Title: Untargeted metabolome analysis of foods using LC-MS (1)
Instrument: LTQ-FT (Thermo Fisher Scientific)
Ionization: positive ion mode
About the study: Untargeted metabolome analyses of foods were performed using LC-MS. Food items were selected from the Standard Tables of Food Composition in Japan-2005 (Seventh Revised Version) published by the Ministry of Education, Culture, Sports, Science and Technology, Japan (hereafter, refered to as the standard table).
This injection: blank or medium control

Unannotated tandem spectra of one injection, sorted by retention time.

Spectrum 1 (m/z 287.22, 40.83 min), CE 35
113.01,152; 134.86,232; 139.23,127; 149.10,185; 165.76,185; 195.35,238; 225.41,137; 241.98,278; 245.86,389; 269.13,1000

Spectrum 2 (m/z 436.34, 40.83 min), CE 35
390.60,1000; 391.34,864; 394.87,454

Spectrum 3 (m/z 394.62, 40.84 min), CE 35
168.98,637; 282.05,332; 329.16,344; 347.69,946; 351.01,398; 356.99,220; 377.29,1000

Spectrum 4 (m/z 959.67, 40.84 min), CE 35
273.99,900; 275.43,749; 504.24,725; 543.53,1000; 644.29,965; 949.84,335

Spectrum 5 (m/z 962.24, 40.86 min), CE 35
345.52,49; 917.55,36; 949.77,1000

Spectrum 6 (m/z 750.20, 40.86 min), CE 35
216.27,561; 216.99,453; 563.75,346; 580.03,219; 625.48,1000

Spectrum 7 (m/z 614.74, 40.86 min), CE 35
356.03,1000

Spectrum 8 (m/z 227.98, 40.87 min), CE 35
162.59,24; 170.11,28; 186.82,1000; 191.05,85; 209.67,37; 211.11,21

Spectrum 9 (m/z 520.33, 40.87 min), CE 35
245.18,529; 327.20,258; 459.46,624; 477.25,324; 503.29,1000; 505.58,332; 507.14,324

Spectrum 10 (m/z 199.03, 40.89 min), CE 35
83.04,151; 83.75,84; 96.95,232; 107.10,71; 110.85,124; 121.24,99; 135.25,135; 157.93,1000; 163.09,127; 181.21,149

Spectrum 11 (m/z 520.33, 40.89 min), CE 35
251.87,229; 423.68,87; 439.81,687; 461.84,142; 503.32,1000

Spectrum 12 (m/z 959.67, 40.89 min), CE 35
615.11,641; 942.46,1000

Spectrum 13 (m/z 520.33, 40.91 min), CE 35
155.65,58; 263.31,95; 306.77,31; 374.17,42; 502.02,155; 503.22,1000

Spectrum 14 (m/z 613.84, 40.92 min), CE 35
309.36,162; 505.94,617; 518.08,419; 558.00,124; 590.54,1000

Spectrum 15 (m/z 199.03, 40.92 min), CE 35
81.75,117; 83.03,92; 83.98,130; 97.17,89; 111.00,116; 121.12,113; 127.15,101; 142.01,87; 157.94,1000; 181.04,405

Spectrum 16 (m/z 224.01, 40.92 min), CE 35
86.11,47; 182.96,1000; 205.45,39; 207.11,332

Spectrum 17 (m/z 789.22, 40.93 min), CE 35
475.26,565; 694.33,1000; 742.34,606; 771.75,484

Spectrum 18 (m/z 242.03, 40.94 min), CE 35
149.00,118; 200.80,1000; 218.95,195; 225.00,146

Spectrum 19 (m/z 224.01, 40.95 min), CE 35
177.29,73; 178.13,112; 183.00,1000; 196.12,176; 205.79,156; 207.02,100

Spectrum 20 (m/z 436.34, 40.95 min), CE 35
303.35,215; 373.08,485; 390.81,967; 391.47,1000; 417.94,154

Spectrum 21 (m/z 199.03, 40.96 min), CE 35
83.10,250; 97.09,191; 100.11,254; 107.22,158; 121.02,319; 121.86,128; 135.87,136; 158.00,1000; 178.03,223; 180.99,295

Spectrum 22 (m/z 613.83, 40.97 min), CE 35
500.27,1000

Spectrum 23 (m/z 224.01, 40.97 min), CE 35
164.21,77; 182.04,202; 182.99,1000; 196.22,146; 207.02,626

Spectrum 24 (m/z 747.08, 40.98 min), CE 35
352.84,1000; 355.16,202; 634.70,355; 728.67,621; 729.57,445

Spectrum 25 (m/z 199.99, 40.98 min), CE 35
80.08,34; 83.15,31; 88.12,40; 98.00,23; 99.98,31; 124.12,40; 135.83,83; 155.77,52; 158.92,1000

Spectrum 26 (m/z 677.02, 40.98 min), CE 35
592.76,396; 619.64,205; 632.90,287; 635.54,341; 645.40,1000

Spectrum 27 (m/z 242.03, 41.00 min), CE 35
109.96,33; 155.99,82; 163.94,44; 195.08,36; 197.79,207; 200.79,1000; 213.93,106; 218.91,47; 224.88,69

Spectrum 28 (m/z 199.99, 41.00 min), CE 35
97.15,44; 97.95,42; 131.44,44; 158.28,245; 158.96,1000; 176.88,52; 181.97,34

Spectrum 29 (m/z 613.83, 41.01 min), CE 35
178.95,318; 326.10,469; 515.68,791; 567.97,1000; 595.57,247

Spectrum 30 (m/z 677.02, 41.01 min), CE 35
517.08,1000; 555.40,867; 624.58,811

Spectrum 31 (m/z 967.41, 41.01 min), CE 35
419.42,138; 704.54,864; 788.17,1000; 825.12,507; 859.62,344; 931.62,432; 948.93,174

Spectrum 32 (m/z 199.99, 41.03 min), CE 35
94.01,35; 96.58,47; 98.03,78; 158.86,1000; 176.86,30; 182.19,67

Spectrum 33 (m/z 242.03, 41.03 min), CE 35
131.03,30; 134.89,23; 200.82,1000; 213.92,37; 224.16,296

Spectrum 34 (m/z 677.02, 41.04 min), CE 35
337.25,924; 399.06,1000

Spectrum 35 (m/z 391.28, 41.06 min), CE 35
148.98,828; 154.12,403; 167.14,342; 168.06,284; 280.17,1000; 306.97,171; 342.95,139; 347.05,562

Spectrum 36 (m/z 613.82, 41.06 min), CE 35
540.44,1000

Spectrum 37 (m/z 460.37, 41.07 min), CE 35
246.20,1000; 340.26,187; 358.74,204; 414.12,828; 419.31,186; 431.22,243; 451.92,614

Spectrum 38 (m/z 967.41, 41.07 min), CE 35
519.56,930; 773.10,1000

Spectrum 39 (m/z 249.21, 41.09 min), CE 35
114.84,327; 134.95,104; 157.05,56; 163.09,43; 172.95,1000; 199.39,44; 202.87,96; 228.25,54; 230.54,82; 231.15,174

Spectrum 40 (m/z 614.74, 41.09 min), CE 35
355.51,352; 396.51,892; 456.36,159; 578.70,183; 587.32,1000; 594.22,126; 600.54,140; 605.21,442

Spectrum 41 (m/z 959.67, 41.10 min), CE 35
490.81,1000; 774.26,706

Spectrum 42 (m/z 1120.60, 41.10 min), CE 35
873.49,1000

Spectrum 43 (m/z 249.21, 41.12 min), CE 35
99.14,61; 114.61,132; 117.12,88; 172.81,1000; 174.94,73; 191.35,106; 203.11,166; 214.10,49; 231.03,231

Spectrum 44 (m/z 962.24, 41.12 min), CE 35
705.29,1000; 788.50,553; 884.77,780; 931.20,862; 933.68,311

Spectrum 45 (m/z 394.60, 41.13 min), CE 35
232.59,269; 286.70,246; 295.23,1000; 345.58,265; 349.62,265; 350.34,360; 352.99,509; 368.19,571; 376.42,618; 377.38,509

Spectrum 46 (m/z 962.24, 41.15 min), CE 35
450.39,1000; 858.43,695

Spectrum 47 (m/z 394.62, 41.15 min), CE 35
169.17,378; 191.04,266; 227.10,402; 284.97,324; 295.32,236; 326.28,383; 351.17,420; 363.36,395; 377.21,1000; 382.18,689

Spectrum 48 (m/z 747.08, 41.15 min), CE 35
321.75,1000; 567.09,93; 670.92,94; 738.78,277

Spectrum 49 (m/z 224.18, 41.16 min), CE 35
136.46,38; 178.02,75; 182.99,878; 193.36,183; 201.12,124; 205.98,34; 207.09,1000; 208.23,31

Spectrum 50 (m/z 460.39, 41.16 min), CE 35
166.21,540; 202.09,824; 221.32,245; 340.94,1000; 415.31,920

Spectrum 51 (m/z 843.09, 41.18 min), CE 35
424.38,1000; 555.25,72; 624.78,104; 734.79,104

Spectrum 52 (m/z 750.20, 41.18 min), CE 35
456.46,532; 489.67,362; 597.02,380; 632.51,159; 654.27,760; 677.48,1000; 727.82,634; 729.81,325; 741.47,293

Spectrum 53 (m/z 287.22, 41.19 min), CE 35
187.04,949; 220.84,156; 242.16,493; 246.05,1000; 266.32,356; 268.99,476; 270.25,375

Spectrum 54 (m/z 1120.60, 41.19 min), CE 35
583.97,401; 1102.79,1000

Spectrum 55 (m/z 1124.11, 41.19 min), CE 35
396.01,1000; 948.21,491; 950.05,777

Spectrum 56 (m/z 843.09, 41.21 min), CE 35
592.96,364; 815.42,1000

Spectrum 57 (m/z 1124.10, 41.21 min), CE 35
944.97,774; 990.57,1000; 992.13,263

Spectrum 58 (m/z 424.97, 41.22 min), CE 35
406.08,267; 407.49,433; 411.02,1000

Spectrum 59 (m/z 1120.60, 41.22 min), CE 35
333.11,157; 491.94,117; 720.09,127; 969.10,167; 1119.03,1000

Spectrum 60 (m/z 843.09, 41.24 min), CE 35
622.38,357; 668.69,433; 709.34,359; 748.74,704; 805.14,1000; 806.78,406; 810.15,802; 832.53,765

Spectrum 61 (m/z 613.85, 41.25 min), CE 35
398.49,158; 572.72,1000; 596.29,109

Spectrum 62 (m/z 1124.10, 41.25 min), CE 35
340.19,1000

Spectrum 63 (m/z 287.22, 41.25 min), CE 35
100.50,141; 133.16,169; 183.15,200; 224.80,129; 241.57,329; 251.10,206; 268.28,364; 269.16,1000; 270.33,83

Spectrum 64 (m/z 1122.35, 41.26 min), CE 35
826.39,130; 878.15,312; 990.36,1000; 1122.07,434

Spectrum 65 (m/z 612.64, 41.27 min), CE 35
157.62,998; 486.12,606; 581.82,1000

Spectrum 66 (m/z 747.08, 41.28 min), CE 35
596.10,194; 635.45,642; 673.44,566; 681.37,184; 691.47,412; 698.94,339; 711.39,206; 717.75,155; 719.95,1000; 737.46,876

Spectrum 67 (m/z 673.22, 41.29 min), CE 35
402.56,440; 545.29,622; 576.97,999; 580.81,1000; 601.73,208; 636.97,541; 646.48,669

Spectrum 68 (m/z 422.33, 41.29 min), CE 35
329.40,352; 380.94,248; 386.23,269; 388.93,174; 390.92,1000; 394.43,325; 399.66,360; 404.12,438; 405.09,438; 422.53,241

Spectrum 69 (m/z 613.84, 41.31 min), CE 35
481.22,585; 532.07,1000; 556.98,808; 571.87,262; 592.51,312; 596.45,193; 598.49,752

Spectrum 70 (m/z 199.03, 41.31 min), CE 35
81.02,177; 82.97,436; 85.85,104; 96.95,261; 99.98,104; 121.05,238; 125.16,136; 157.99,1000; 162.98,217; 181.03,707

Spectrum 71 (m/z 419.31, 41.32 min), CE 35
126.79,188; 148.75,791; 209.19,123; 273.13,240; 274.49,833; 293.38,123; 315.38,429; 375.21,883; 378.01,414; 401.13,1000

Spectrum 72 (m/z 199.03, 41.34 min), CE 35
88.08,202; 96.95,279; 100.11,120; 107.06,193; 110.91,171; 112.10,110; 114.09,267; 128.20,206; 157.98,1000; 180.84,362

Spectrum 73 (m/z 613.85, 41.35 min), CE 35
469.25,280; 492.31,263; 524.91,201; 537.20,184; 547.56,1000; 570.33,183; 572.57,553; 578.91,229; 597.04,137; 613.68,149

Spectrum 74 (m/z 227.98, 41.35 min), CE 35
101.84,24; 126.83,22; 168.96,57; 170.08,40; 180.84,48; 186.97,1000; 207.53,91; 209.11,28; 210.09,55; 211.06,99

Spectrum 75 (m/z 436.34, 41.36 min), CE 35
214.43,51; 249.23,61; 304.37,67; 365.34,34; 390.95,1000; 391.63,78; 393.92,34; 394.62,30; 418.10,48; 426.80,105

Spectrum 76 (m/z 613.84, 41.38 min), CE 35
521.38,1000; 567.09,523; 585.81,999; 596.05,768

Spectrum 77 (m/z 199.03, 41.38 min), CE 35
68.68,240; 78.95,174; 80.12,116; 84.09,148; 93.01,119; 97.05,726; 121.11,752; 157.99,847; 163.05,91; 181.00,1000

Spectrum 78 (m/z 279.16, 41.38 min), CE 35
148.99,54; 167.09,76; 200.99,22; 204.83,1000; 238.08,21; 243.12,64; 261.18,39

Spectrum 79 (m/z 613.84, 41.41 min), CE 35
302.04,499; 533.12,333; 558.20,1000; 594.89,411; 595.70,177

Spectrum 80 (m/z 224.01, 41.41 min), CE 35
164.98,27; 180.28,41; 182.96,1000; 192.84,51; 205.65,25; 207.13,453

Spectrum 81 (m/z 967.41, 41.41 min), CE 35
905.94,805; 956.21,1000

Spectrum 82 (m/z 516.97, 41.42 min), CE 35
271.25,232; 336.32,80; 475.80,959; 481.38,354; 498.97,539; 504.45,1000

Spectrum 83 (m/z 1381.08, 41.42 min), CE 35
1168.16,518; 1313.08,1000; 1362.13,195

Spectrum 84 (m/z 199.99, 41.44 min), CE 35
115.11,23; 121.99,34; 129.23,28; 158.92,1000; 182.19,40

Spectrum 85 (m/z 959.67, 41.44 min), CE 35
319.38,179; 377.33,189; 579.68,218; 806.85,827; 810.79,407; 856.38,267; 913.39,333; 941.89,226; 950.43,1000; 959.83,307

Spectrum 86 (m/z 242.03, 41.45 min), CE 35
200.81,1000; 218.97,85; 224.08,136

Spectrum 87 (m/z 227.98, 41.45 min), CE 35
186.92,1000; 204.32,21; 209.11,27; 210.01,72

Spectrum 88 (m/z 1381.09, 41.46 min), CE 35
580.38,275; 880.55,1000; 1057.64,725

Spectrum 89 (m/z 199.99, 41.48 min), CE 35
158.84,1000; 176.62,24; 182.13,22

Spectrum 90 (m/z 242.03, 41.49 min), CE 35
156.91,37; 200.85,1000; 223.14,27; 224.31,33

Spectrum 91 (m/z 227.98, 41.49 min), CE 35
186.95,1000; 193.39,42; 209.67,64; 228.27,25

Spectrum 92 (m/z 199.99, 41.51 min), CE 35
83.10,27; 108.12,25; 115.10,25; 131.95,34; 135.97,31; 142.00,52; 156.90,27; 158.90,1000; 169.41,57; 182.13,80

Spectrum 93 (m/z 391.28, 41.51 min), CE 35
149.01,853; 150.08,274; 166.80,359; 260.87,223; 261.83,120; 279.16,407; 280.02,1000; 311.52,151; 333.33,117; 375.30,116

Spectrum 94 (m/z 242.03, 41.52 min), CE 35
109.05,45; 123.00,84; 183.14,111; 196.24,91; 198.12,81; 200.92,1000; 221.13,217; 221.88,223; 224.13,175

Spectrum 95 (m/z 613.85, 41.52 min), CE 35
267.87,374; 367.53,201; 413.13,1000; 420.64,457; 507.43,574; 556.32,185; 561.98,207; 583.74,381; 595.26,562; 606.02,851

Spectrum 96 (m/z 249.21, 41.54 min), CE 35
82.74,122; 100.92,139; 114.78,324; 172.87,1000; 183.35,93; 193.03,100; 202.93,87; 209.04,70; 221.24,99; 231.27,67

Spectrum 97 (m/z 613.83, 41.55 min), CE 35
545.33,829; 556.80,693; 576.47,1000; 577.32,317; 593.27,525; 595.34,949

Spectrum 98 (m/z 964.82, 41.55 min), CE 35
529.92,250; 810.05,1000; 854.18,854

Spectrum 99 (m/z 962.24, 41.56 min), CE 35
863.76,185; 865.53,94; 889.45,134; 903.81,1000; 932.36,771; 944.75,174; 962.43,126

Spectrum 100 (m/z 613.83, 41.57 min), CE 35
318.34,399; 346.22,123; 353.54,398; 514.99,324; 519.72,215; 521.47,348; 555.14,1000; 604.45,474

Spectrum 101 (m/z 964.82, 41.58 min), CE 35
330.82,1000; 373.85,165; 562.17,364; 632.64,178

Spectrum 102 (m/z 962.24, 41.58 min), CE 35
439.42,85; 728.88,1000; 903.63,145; 944.29,154

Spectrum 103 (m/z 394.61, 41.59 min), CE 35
146.05,528; 198.63,396; 263.65,872; 304.81,207; 323.04,449; 333.88,230; 359.09,380; 376.45,1000

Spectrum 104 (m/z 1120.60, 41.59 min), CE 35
355.39,415; 766.23,526; 887.97,504; 993.61,302; 1096.91,402; 1103.08,1000

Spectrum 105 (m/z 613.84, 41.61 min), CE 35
322.07,491; 342.66,430; 413.00,225; 419.11,762; 467.63,639; 479.25,393; 520.75,597; 525.35,1000; 595.60,285; 607.02,845

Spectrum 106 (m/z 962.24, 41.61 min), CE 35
273.67,198; 497.58,790; 672.92,933; 926.00,831; 944.78,1000

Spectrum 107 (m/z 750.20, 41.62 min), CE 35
304.42,206; 576.21,288; 646.03,146; 653.50,1000; 654.35,454; 663.66,362; 688.63,417; 697.03,220; 713.35,146; 732.52,231

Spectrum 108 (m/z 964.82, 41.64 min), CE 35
256.30,132; 683.54,101; 716.09,151; 729.13,75; 897.01,82; 937.35,1000; 947.01,56

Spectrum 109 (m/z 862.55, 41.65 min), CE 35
326.66,599; 697.79,1000; 780.06,589

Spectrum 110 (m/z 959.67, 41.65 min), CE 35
561.45,1000; 890.10,71; 942.71,835

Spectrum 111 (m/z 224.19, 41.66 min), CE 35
178.01,28; 182.93,1000; 196.28,43; 204.11,57; 207.01,729; 214.44,33

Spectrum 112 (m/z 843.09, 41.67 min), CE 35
316.16,209; 627.89,798; 715.31,1000; 716.90,450; 754.96,782; 783.34,876; 787.61,741; 806.90,247; 816.64,619

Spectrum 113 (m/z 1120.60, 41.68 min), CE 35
335.94,350; 587.36,566; 779.29,284; 981.33,733; 990.10,600; 1086.71,1000

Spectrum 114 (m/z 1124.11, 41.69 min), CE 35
778.25,1000; 1105.63,536

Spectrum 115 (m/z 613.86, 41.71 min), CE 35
431.62,576; 481.65,1000; 500.98,217; 531.87,418; 533.86,282; 561.97,408; 613.89,231

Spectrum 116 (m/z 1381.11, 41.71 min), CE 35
689.46,232; 942.22,138; 1335.10,82; 1360.97,1000

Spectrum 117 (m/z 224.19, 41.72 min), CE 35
115.12,36; 166.11,204; 168.08,30; 181.74,31; 182.95,1000; 200.70,122; 203.37,217; 204.11,57; 206.47,246; 207.19,896

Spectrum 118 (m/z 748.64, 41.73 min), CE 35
617.56,191; 661.32,1000; 704.93,199; 707.47,171; 729.85,115
